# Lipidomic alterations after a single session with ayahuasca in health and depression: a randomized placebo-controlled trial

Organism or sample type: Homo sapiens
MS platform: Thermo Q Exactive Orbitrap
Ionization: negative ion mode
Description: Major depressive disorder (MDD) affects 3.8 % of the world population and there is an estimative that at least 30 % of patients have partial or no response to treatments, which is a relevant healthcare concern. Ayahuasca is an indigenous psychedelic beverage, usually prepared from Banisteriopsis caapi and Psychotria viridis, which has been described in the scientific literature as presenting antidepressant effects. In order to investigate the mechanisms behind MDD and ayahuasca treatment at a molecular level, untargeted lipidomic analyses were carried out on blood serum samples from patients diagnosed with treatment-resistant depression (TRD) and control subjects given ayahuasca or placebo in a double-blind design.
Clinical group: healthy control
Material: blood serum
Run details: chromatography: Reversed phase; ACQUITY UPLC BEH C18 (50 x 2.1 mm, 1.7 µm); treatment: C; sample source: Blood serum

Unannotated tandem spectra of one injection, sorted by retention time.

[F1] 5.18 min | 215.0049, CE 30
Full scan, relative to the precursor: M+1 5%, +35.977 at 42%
59.014 [100%]
132.982 [2%]
154.947 [15%]
172.958 [3%]
174.992 [60%]

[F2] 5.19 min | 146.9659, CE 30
61.988 [100%]

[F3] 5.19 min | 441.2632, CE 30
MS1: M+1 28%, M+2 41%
59.014 [69%]
61.988 [86%]
91.917 [10%]
174.992 [12%]
201.026 [13%]
202.987 [27%]
217.003 [100%]
292.892 [17%]
359.015 [14%]
370.869 [39%]

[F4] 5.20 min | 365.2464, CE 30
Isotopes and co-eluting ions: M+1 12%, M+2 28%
59.014 [24%]
61.988 [15%]
112.986 [16%]
201.025 [31%]
202.987 [18%]
217.003 [18%]
274.881 [59%]
283.264 [18%]
292.892 [100%]
293.892 [21%]

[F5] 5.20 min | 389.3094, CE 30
59.014 [100%]
60.017 [2%]

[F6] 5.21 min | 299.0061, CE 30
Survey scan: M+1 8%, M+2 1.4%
59.014 [49%]
174.992 [22%]
217.003 [100%]
218.006 [8%]
297.153 [4%]
297.243 [3%]

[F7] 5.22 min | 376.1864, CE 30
59.014 [34%]
174.992 [17%]
217.003 [97%]
226.987 [21%]
291.091 [94%]
292.092 [31%]
293.089 [15%]
359.154 [100%]
360.155 [39%]
361.152 [18%]

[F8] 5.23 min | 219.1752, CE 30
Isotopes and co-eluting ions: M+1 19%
59.014 [100%]
60.017 [12%]
61.018 [3%]
61.988 [4%]
174.992 [38%]
175.996 [11%]
178.985 [6%]
217.003 [21%]
219.175 [85%]

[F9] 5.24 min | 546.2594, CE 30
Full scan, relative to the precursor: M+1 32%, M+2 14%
59.014 [5%]
61.988 [100%]
141.017 [3%]
154.948 [3%]

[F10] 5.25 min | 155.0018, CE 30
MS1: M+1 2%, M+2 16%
59.014 [100%]

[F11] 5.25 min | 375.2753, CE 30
59.014 [36%]
61.988 [13%]
174.992 [19%]
217.003 [100%]
226.987 [15%]
291.091 [37%]
292.092 [11%]
314.873 [9%]
359.154 [36%]
360.155 [12%]

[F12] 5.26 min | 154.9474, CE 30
59.014 [100%]
60.017 [3%]
94.981 [2%]
154.947 [37%]

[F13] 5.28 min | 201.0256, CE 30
59.014 [100%]
60.017 [2%]
157.035 [7%]
159.015 [4%]
174.992 [4%]
199.170 [3%]
201.025 [18%]

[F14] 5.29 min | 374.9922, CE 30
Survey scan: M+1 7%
59.014 [32%]
61.988 [15%]
174.992 [17%]
217.003 [100%]
218.006 [8%]
291.091 [37%]
292.091 [10%]
314.873 [8%]
359.154 [40%]
360.156 [12%]

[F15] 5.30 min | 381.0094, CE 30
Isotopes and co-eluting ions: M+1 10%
59.014 [18%]
61.988 [33%]
174.992 [13%]
217.003 [100%]
218.006 [8%]
274.882 [2%]
283.263 [7%]
297.153 [3%]

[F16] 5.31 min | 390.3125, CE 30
59.014 [100%]
60.017 [3%]
61.988 [9%]
292.891 [5%]
330.893 [2%]

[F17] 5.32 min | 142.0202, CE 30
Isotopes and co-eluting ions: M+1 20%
59.014 [100%]
60.017 [3%]

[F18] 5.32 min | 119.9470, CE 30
59.014 [26%]
61.988 [100%]
93.035 [6%]
119.947 [3%]

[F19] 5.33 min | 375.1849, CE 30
59.014 [32%]
61.988 [14%]
174.992 [19%]
217.003 [100%]
226.987 [10%]
291.091 [56%]
292.092 [17%]
314.873 [10%]
359.154 [59%]
360.155 [20%]

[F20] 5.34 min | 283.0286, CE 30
59.014 [61%]
157.036 [7%]
174.993 [5%]
200.946 [3%]
201.025 [100%]
202.027 [22%]
202.987 [14%]
203.023 [4%]
217.002 [7%]
281.249 [58%]

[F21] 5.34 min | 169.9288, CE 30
61.988 [100%]
82.954 [73%]
84.951 [70%]
89.024 [2%]
111.082 [2%]
125.097 [10%]
153.092 [3%]
167.932 [2%]
169.929 [3%]

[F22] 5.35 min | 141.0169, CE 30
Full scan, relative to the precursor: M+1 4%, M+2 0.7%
59.014 [100%]
60.017 [3%]

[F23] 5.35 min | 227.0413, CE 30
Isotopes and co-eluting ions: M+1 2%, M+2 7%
59.014 [100%]
167.020 [3%]

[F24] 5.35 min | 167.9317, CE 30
61.988 [74%]
76.970 [6%]
82.954 [100%]
84.951 [9%]
94.981 [2%]
125.097 [7%]
149.009 [5%]
150.988 [3%]
166.051 [2%]
167.932 [4%]

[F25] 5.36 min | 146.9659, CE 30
61.988 [100%]

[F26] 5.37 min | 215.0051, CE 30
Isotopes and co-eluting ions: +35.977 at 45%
59.014 [100%]
132.982 [2%]
154.947 [11%]
174.992 [58%]

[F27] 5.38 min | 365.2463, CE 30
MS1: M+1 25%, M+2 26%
59.014 [28%]
61.988 [17%]
201.025 [41%]
202.987 [21%]
217.003 [15%]
274.881 [52%]
283.264 [28%]
292.892 [100%]
293.891 [15%]
294.888 [15%]

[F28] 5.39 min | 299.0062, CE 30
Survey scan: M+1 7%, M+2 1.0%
59.014 [53%]
174.992 [23%]
217.003 [100%]
218.006 [8%]
297.153 [3%]
297.243 [3%]

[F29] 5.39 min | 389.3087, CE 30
59.014 [100%]
60.017 [2%]

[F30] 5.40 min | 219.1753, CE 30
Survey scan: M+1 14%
59.014 [100%]
60.017 [12%]
61.018 [3%]
61.988 [4%]
132.982 [2%]
174.992 [35%]
175.996 [11%]
178.985 [6%]
217.003 [20%]
219.175 [80%]

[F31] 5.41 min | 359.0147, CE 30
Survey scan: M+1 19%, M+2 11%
59.014 [54%]
61.988 [9%]
174.992 [18%]
201.026 [21%]
202.028 [5%]
202.987 [15%]
217.003 [100%]
218.006 [5%]
226.987 [6%]
232.924 [5%]

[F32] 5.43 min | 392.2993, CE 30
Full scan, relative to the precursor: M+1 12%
59.014 [100%]
60.017 [13%]
61.018 [5%]

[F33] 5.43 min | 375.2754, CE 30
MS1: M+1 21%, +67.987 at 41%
59.014 [39%]
174.992 [20%]
217.003 [100%]
218.007 [10%]
226.987 [66%]
291.092 [27%]
314.872 [10%]
317.037 [18%]
359.153 [27%]
360.155 [10%]

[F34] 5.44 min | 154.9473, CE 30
59.014 [100%]
60.017 [2%]
94.981 [2%]
113.061 [2%]
154.947 [39%]

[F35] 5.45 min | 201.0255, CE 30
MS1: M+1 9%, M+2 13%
59.014 [100%]
60.017 [2%]
157.036 [7%]
159.015 [5%]
174.992 [4%]
199.170 [3%]
201.025 [18%]

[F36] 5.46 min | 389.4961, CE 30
59.014 [100%]
60.017 [3%]

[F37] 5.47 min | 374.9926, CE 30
59.014 [36%]
174.992 [17%]
217.003 [100%]
218.007 [8%]
226.987 [14%]
274.882 [5%]
291.092 [8%]
292.891 [5%]
314.872 [10%]
359.154 [11%]

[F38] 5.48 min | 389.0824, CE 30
59.014 [100%]

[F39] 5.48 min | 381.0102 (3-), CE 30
174.993 [5%]
217.003 [100%]
218.007 [7%]
228.985 [2%]
283.264 [10%]
284.268 [3%]
299.006 [4%]

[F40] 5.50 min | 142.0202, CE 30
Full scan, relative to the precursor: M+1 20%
59.014 [100%]
60.017 [3%]

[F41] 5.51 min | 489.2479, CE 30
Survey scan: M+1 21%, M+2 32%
59.014 [3%]
61.988 [5%]
82.954 [100%]
84.951 [10%]

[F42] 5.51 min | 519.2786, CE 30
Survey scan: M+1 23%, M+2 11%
59.014 [3%]
61.988 [7%]
68.996 [35%]
112.986 [100%]
113.989 [2%]
154.947 [4%]
217.003 [3%]

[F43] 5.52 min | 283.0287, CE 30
59.014 [53%]
157.035 [4%]
174.993 [4%]
200.946 [4%]
201.025 [100%]
202.027 [20%]
202.988 [9%]
203.023 [3%]
217.003 [6%]
281.249 [51%]

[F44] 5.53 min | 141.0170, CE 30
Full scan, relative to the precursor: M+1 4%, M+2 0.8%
59.014 [100%]
60.017 [3%]

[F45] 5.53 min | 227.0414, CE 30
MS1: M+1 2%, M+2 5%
59.014 [100%]
167.020 [4%]

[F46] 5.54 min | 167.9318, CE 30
61.988 [76%]
76.970 [9%]
82.954 [100%]
84.951 [10%]
94.981 [4%]
125.097 [10%]
149.009 [9%]
150.989 [4%]
153.007 [4%]
166.051 [3%]

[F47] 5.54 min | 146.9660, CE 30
61.988 [100%]

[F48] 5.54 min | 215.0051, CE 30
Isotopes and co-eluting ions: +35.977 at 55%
59.014 [100%]
132.981 [2%]
154.947 [13%]
174.992 [51%]

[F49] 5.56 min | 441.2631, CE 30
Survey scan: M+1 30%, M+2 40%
59.014 [64%]
61.988 [75%]
91.917 [10%]
174.992 [11%]
201.026 [11%]
202.988 [33%]
217.003 [100%]
292.890 [10%]
359.016 [16%]
370.870 [30%]

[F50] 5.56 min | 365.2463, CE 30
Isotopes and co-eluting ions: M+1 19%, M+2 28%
59.014 [26%]
112.986 [17%]
201.025 [28%]
202.987 [21%]
217.003 [18%]
274.881 [54%]
283.264 [22%]
292.892 [100%]
293.891 [23%]
294.889 [15%]

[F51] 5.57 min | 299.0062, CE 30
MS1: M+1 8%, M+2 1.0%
59.014 [55%]
174.992 [24%]
217.003 [100%]
218.006 [8%]
297.153 [4%]
297.245 [4%]

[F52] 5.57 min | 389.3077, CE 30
59.014 [100%]

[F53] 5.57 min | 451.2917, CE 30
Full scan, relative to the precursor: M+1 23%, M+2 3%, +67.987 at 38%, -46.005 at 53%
59.014 [20%]
61.988 [100%]
91.917 [7%]
94.981 [9%]
351.341 [5%]
370.868 [33%]
390.861 [8%]
392.850 [29%]
405.286 [7%]
413.824 [6%]

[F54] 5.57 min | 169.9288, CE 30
61.988 [100%]
82.954 [76%]
84.951 [74%]
89.024 [3%]
111.082 [3%]
125.097 [14%]
127.113 [4%]
153.006 [3%]
153.092 [4%]
169.929 [3%]

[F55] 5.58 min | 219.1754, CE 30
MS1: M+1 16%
59.014 [100%]
60.017 [12%]
61.018 [3%]
61.988 [4%]
174.992 [39%]
175.996 [11%]
176.997 [2%]
178.985 [7%]
217.003 [21%]
219.175 [94%]

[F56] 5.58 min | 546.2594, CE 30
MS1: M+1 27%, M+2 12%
59.014 [5%]
61.988 [100%]
141.017 [4%]
154.947 [3%]

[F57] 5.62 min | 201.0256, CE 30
59.014 [100%]
157.036 [8%]
159.015 [4%]
174.993 [5%]
199.170 [3%]
201.025 [19%]

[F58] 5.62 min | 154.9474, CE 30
59.014 [100%]
60.017 [3%]
94.981 [2%]
154.947 [38%]

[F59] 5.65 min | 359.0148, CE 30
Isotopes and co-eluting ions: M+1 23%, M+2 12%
59.014 [57%]
61.988 [20%]
174.993 [19%]
194.940 [5%]
201.025 [24%]
202.027 [5%]
202.987 [12%]
217.003 [100%]
232.925 [10%]
304.964 [6%]

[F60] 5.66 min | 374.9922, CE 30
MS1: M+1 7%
59.014 [31%]
61.988 [14%]
174.992 [18%]
217.003 [100%]
218.006 [6%]
226.987 [3%]
274.881 [6%]
292.893 [4%]
314.873 [8%]
374.992 [3%]

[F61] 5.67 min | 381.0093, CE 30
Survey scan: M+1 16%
59.014 [19%]
61.988 [30%]
174.992 [12%]
217.003 [100%]
218.007 [9%]
274.882 [2%]
283.265 [10%]
284.268 [3%]

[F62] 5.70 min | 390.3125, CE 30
59.014 [100%]
60.017 [3%]
61.988 [5%]
292.891 [3%]

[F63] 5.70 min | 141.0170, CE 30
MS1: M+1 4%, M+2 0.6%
59.014 [100%]
60.017 [2%]

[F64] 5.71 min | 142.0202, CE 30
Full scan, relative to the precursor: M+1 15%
59.014 [100%]
60.017 [3%]

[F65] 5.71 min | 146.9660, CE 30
61.988 [100%]

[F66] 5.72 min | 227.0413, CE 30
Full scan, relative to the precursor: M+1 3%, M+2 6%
59.014 [100%]
60.017 [3%]
167.020 [3%]

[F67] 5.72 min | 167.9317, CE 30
61.988 [75%]
76.970 [6%]
82.954 [100%]
84.951 [10%]
94.981 [2%]
125.097 [7%]
149.009 [6%]
150.989 [3%]
153.007 [3%]
167.931 [4%]

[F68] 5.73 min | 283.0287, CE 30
59.014 [49%]
157.036 [6%]
174.992 [4%]
200.945 [4%]
201.025 [100%]
202.027 [18%]
202.988 [13%]
203.024 [5%]
217.003 [7%]
281.249 [46%]

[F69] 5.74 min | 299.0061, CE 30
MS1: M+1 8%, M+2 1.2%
59.014 [52%]
174.992 [24%]
217.003 [100%]
218.006 [8%]
297.153 [4%]
297.243 [3%]

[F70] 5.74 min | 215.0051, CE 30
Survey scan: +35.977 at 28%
59.014 [100%]
154.947 [10%]
174.992 [51%]

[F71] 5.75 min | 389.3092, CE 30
59.014 [100%]
60.017 [2%]

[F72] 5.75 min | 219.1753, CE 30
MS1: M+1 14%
59.014 [100%]
60.017 [11%]
61.018 [3%]
61.988 [5%]
174.992 [39%]
175.996 [12%]
178.985 [5%]
217.003 [21%]
219.175 [84%]

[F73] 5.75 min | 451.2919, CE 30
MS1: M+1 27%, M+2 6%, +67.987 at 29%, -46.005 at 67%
59.014 [22%]
61.988 [100%]
283.264 [19%]
299.025 [7%]
314.872 [6%]
370.869 [30%]
371.868 [8%]
392.852 [24%]
405.286 [9%]

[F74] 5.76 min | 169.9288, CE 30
61.988 [100%]
82.954 [69%]
84.951 [71%]
89.024 [2%]
111.082 [3%]
125.097 [12%]
127.113 [3%]
153.092 [3%]
167.931 [3%]
169.929 [3%]

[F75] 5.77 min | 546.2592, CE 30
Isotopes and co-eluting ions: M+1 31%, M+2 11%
59.014 [4%]
61.988 [100%]
141.017 [3%]
154.948 [3%]
217.004 [2%]

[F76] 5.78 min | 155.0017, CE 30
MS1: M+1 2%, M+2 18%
59.014 [100%]
60.017 [2%]
94.981 [3%]

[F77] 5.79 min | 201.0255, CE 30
59.014 [100%]
60.017 [2%]
157.036 [8%]
159.015 [4%]
174.992 [4%]
199.170 [4%]
201.025 [17%]

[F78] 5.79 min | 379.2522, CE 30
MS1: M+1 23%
59.014 [8%]
61.988 [19%]
174.992 [5%]
217.003 [47%]
226.987 [4%]
283.264 [100%]
284.268 [21%]

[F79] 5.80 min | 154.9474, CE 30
59.014 [100%]
60.017 [3%]
94.981 [2%]
154.947 [37%]

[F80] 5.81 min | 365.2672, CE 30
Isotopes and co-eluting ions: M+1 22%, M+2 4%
59.014 [18%]
112.986 [5%]
201.026 [7%]
202.987 [5%]
274.881 [15%]
283.264 [100%]
284.268 [23%]
292.892 [27%]
293.892 [6%]
365.267 [17%]

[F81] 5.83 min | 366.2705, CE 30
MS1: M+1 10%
59.014 [17%]
61.988 [4%]
201.026 [4%]
202.987 [4%]
274.881 [9%]
283.264 [100%]
284.268 [22%]
292.892 [17%]
293.892 [4%]
366.270 [6%]

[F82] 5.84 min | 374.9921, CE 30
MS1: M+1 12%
59.014 [33%]
61.988 [15%]
174.992 [18%]
217.003 [100%]
218.006 [6%]
226.988 [4%]
274.881 [7%]
292.892 [4%]
314.873 [7%]
374.995 [3%]

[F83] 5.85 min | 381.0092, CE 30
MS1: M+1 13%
59.014 [6%]
61.988 [11%]
174.992 [4%]
217.003 [34%]
218.006 [3%]
283.264 [100%]
284.268 [34%]
285.271 [4%]

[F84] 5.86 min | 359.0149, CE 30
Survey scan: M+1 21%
59.014 [54%]
61.988 [14%]
174.992 [20%]
201.026 [25%]
202.027 [5%]
202.988 [18%]
217.003 [100%]
218.006 [7%]
232.924 [11%]
304.964 [7%]

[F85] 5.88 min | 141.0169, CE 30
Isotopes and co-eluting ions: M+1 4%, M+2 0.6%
59.014 [100%]
60.017 [2%]

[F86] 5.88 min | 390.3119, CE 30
59.014 [100%]
60.017 [3%]
61.988 [9%]
292.891 [4%]
330.892 [2%]

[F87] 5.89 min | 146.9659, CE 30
61.988 [100%]

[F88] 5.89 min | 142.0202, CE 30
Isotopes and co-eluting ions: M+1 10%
59.014 [100%]
60.017 [3%]

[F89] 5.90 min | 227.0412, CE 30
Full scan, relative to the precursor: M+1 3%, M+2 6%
59.014 [100%]
60.017 [2%]
167.020 [4%]

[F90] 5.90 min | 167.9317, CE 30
61.988 [75%]
76.970 [6%]
82.954 [100%]
84.951 [11%]
125.097 [7%]
149.009 [6%]
150.989 [3%]
153.007 [3%]
166.051 [2%]
167.931 [3%]

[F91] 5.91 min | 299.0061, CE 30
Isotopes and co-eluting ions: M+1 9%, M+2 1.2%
59.014 [53%]
174.992 [25%]
217.003 [100%]
218.006 [8%]
297.153 [3%]
297.243 [3%]

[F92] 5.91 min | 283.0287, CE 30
59.014 [49%]
201.025 [100%]
281.249 [47%]

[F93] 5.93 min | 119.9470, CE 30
59.014 [27%]
61.988 [100%]
93.035 [6%]
118.041 [2%]
119.947 [2%]

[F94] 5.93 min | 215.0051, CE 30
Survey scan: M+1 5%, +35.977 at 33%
59.014 [100%]
132.982 [3%]
154.947 [14%]
174.992 [50%]
215.009 [3%]

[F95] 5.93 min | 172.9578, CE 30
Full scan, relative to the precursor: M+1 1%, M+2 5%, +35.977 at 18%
76.970 [2%]
154.947 [100%]
155.947 [10%]
171.139 [4%]
172.958 [14%]

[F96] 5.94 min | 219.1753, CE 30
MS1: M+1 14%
59.014 [100%]
60.017 [10%]
61.018 [3%]
61.988 [5%]
174.992 [39%]
175.996 [11%]
176.997 [2%]
178.985 [6%]
217.003 [21%]
219.175 [79%]

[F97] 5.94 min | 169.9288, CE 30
61.988 [100%]
82.954 [73%]
84.951 [70%]
111.081 [2%]
125.097 [11%]
127.113 [2%]
153.007 [2%]
153.092 [3%]
169.928 [2%]

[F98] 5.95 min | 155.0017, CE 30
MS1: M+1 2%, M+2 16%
59.014 [100%]

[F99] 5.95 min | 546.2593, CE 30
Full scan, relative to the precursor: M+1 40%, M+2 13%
59.014 [5%]
61.988 [100%]
141.017 [4%]
154.947 [3%]

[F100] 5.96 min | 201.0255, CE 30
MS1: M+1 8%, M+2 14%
59.014 [100%]
60.017 [2%]
157.036 [8%]
159.015 [4%]
174.992 [5%]
199.170 [4%]
201.025 [20%]
